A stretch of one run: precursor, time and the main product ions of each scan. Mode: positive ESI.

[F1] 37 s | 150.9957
strong (>30%): 100.0243 128.0192
medium (5-30%): 82.0139 86.9928 105.0033 110.0087 118.0349 123.0139 146.0298
weak (<5%): 105.0698 109.0760

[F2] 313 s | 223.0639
strong (>30%): 223.0639
medium (5-30%): 93.0702 97.0650 105.0698 107.0852 119.0862 121.1008 123.0799 135.0803 145.1020 149.0234 149.0595 149.0960 151.0877 159.1171 163.0753 163.1120 164.0828 165.0915 177.0552 177.0723 177.0903 177.1274 205.0848 205.1225 207.0325
weak (<5%): 113.0855 121.0649 146.9683 199.9967

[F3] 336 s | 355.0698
strong (>30%): 91.0574 285.0098 355.0702
medium (5-30%): 114.0736 268.9786 303.0202
weak (<5%): 75.0263 82.9451 93.0367 123.0804 266.9987 308.9001 324.3270

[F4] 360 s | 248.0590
strong (>30%): 225.0431
medium (5-30%): 137.0824 161.0829 179.0926 225.0656 227.0228
weak (<5%): 155.8985

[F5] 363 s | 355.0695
strong (>30%): 91.0574 285.0097 355.0703
medium (5-30%): 93.0367 114.0736 268.9779 303.0199
weak (<5%): 75.0262 95.0854 109.1014 273.7759

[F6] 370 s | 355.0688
strong (>30%): 91.0574 285.0098 355.0702
medium (5-30%): 114.0736 268.9785 303.0204
weak (<5%): 75.0262 93.0366 266.9987

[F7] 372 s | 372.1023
strong (>30%): 91.0574 285.0097 286.0101 356.0712
medium (5-30%): 92.0561 92.0612 93.0366 114.0735 268.9775 269.9788 300.0625 303.0201 304.0205
weak (<5%): 167.0556 168.0560 267.9999 299.0618 340.0400 355.0693

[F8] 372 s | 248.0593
strong (>30%): 161.0824 179.0928 225.0431
medium (5-30%): 137.0823 207.0882 220.1193 227.0220
weak (<5%): 95.0603 120.0558 165.0775 202.1082

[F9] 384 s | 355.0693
strong (>30%): 91.0574 285.0097 355.0700
medium (5-30%): 93.0367 114.0735 268.9782 303.0208
weak (<5%): 266.9989

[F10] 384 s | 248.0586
strong (>30%): 225.0430
medium (5-30%): 137.0822 161.0822 179.0928 220.1192 227.0222
weak (<5%): 165.0775 207.0869

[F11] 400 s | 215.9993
strong (>30%): 87.9770 173.9887
medium (5-30%): 134.0715 175.0977 176.1059
weak (<5%): 93.0448 97.0759 107.0607 114.0914 135.0790 148.0873 189.1121

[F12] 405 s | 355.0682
strong (>30%): 91.0574 285.0095 355.0701
medium (5-30%): 82.9452 90.9767 93.0369 158.9643 268.9785 303.0203
weak (<5%): 114.0732 117.9890 126.9778 233.7585 236.9971 267.0003

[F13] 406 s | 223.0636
strong (>30%): 223.0641
medium (5-30%): 95.0857 135.0808 149.0236 163.1117 164.0820 177.1138 181.1092 205.1228

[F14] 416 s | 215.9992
strong (>30%): 87.9771 173.9887
medium (5-30%): 134.0716 175.0981 176.1056
weak (<5%): 93.0452 107.0607 109.0754 114.0913 148.0868 163.0974 173.0829 174.0889 175.0351 189.1129

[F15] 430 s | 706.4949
strong (>30%): 383.1404 439.2036 495.2657 551.3280 607.3911 663.4545
medium (5-30%): 327.0781

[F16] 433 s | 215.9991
strong (>30%): 87.9771 173.9887
medium (5-30%): 134.0714 175.0979
weak (<5%): 81.0452 90.9660 95.0603 97.0758 107.0603 109.0766 114.0914 122.0712 134.1502 148.0863 174.0889 176.1057 199.0977

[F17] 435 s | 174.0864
strong (>30%): 92.0369 133.0635 174.0900
medium (5-30%): 106.0526 111.0553 132.0557 147.0790
weak (<5%): 94.0527 96.0320 107.0479 110.0475 134.0713

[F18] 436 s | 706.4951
strong (>30%): 383.1407 439.2033 495.2659 551.3284 607.3909
medium (5-30%): 327.0778 663.4536

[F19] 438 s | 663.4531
strong (>30%): 383.1407 439.2034 495.2660 551.3284 607.3914
medium (5-30%): 327.0782 663.4531

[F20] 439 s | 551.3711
strong (>30%): 142.9387 551.3716
weak (<5%): 75.9967 92.0416 95.0676 96.9238 153.8201 523.3488

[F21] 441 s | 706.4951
strong (>30%): 439.2030 495.2658 551.3285 607.3910 663.4537
medium (5-30%): 327.0786 383.1409
weak (<5%): 249.7393 401.0773 475.3635 603.0254

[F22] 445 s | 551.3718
strong (>30%): 142.9387 551.3715
weak (<5%): 126.0668 135.8330 159.8542 187.0448 235.9635 277.0829 328.2617 368.9527

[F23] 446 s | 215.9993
strong (>30%): 87.9771 173.9887
medium (5-30%): 134.0714 175.0979
weak (<5%): 95.0603 97.0764 107.0605 124.9030 148.0872 173.0822 174.0893 174.1033 176.1068 189.1118

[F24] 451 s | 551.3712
strong (>30%): 142.9387 551.3714
weak (<5%): 235.9620 267.1148 323.3383 368.9500

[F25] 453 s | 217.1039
strong (>30%): 217.1048
medium (5-30%): 80.9480 90.9766 200.1060
weak (<5%): 87.9769 103.0287 134.0712 135.0666 135.0788 137.0827 149.0820 157.0408 159.0667 161.0603 161.0818 175.0976 175.1116 176.0927 176.1058 177.1007 202.1078

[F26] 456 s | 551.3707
strong (>30%): 142.9386 551.3712
weak (<5%): 93.0771 105.0189 173.7948 244.1299 256.2331 368.9524 434.2481 434.7477

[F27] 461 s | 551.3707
strong (>30%): 142.9386 551.3719
weak (<5%): 221.0612 368.9546

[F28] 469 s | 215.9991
strong (>30%): 87.9770 173.9886
medium (5-30%): 134.0714 175.0976
weak (<5%): 97.0762 107.0607 135.0796 148.0873 173.0824 174.0896 176.1056 189.1117

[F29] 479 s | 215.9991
strong (>30%): 87.9770 173.9887
medium (5-30%): 134.0715 175.0972
weak (<5%): 93.0449 95.0606 97.0761 107.0605 122.0713 174.0897 199.0976 215.9995

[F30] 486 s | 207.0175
strong (>30%): 115.9641 133.9746
medium (5-30%): 116.9718 156.9906 165.9910 184.0015

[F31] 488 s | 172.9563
strong (>30%): 122.0192 149.9404 150.0142
medium (5-30%): 90.9032 99.0033 131.9298 132.0035 167.9510
weak (<5%): 97.0077 145.0353 172.9563

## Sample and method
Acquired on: Q Exactive
Run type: blank
Method: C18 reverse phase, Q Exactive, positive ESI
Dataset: Lab ETNP 2017 and 2018
Accession: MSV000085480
